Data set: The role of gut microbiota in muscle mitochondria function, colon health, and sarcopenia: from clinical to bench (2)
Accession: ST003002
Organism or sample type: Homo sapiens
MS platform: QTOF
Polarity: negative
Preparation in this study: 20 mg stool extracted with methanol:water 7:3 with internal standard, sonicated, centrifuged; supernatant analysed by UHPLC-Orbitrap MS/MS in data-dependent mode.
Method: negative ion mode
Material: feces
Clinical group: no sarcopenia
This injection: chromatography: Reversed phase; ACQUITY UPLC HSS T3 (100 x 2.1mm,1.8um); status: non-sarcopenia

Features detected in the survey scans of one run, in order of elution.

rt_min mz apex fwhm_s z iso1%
9.77 973.416 4.9e2 4 - -
9.78 974.419 5.2e2 4 - -
9.79 154.945 4.6e2 9 - -
9.80 59.015 2.0e3 3 - -
9.80 209.948 3.6e2 2 - -
9.80 443.275 4.9e2 4 - -
9.83 480.204 9.4e2 5 1 35
9.83 484.160 5.4e2 4 - -
9.83 359.214 3.6e2 2 - -
9.84 97.931 1.1e3 12 - -
9.84 357.216 1.0e3 5 - -
9.85 381.173 1.4e3 3 1 33
9.85 599.523 1.3e3 2 1 35
9.85 463.181 1.1e3 3 1 50
9.85 82.954 5.2e2 8 - -
9.85 162.914 4.0e2 12 - -
9.85 174.966 3.0e2 3 - -
9.85 821.355 1.1e3 2 1 60
9.85 499.108 9.1e2 2 1 43
9.85 439.175 7.9e2 4 - -
9.85 83.931 4.5e2 4 - -
9.86 442.189 1.9e3 3 - -
9.86 652.325 7.7e2 4 1 50
9.86 406.252 6.7e2 3 - -
9.86 588.377 5.8e2 3 - -
9.86 343.267 5.1e2 3 - -
9.86 462.095 3.4e2 4 - -
9.87 615.394 6.0e2 3 - -
9.88 460.098 4.8e2 4 - -
9.90 381.261 7.4e2 5 - -
9.90 442.295 4.5e2 3 - -
9.92 295.227 3.9e2 2 - -
9.92 612.893 3.5e2 16 - -
9.93 980.012 3.8e2 12 - -
9.94 406.295 1.6e3 3 1 26
9.94 101.002 2.4e2 4 - -
9.95 59.015 1.5e3 4 - -
9.96 311.168 3.3e2 6 - -
9.98 399.249 1.0e3 4 - -
9.98 375.289 6.1e2 9 - -
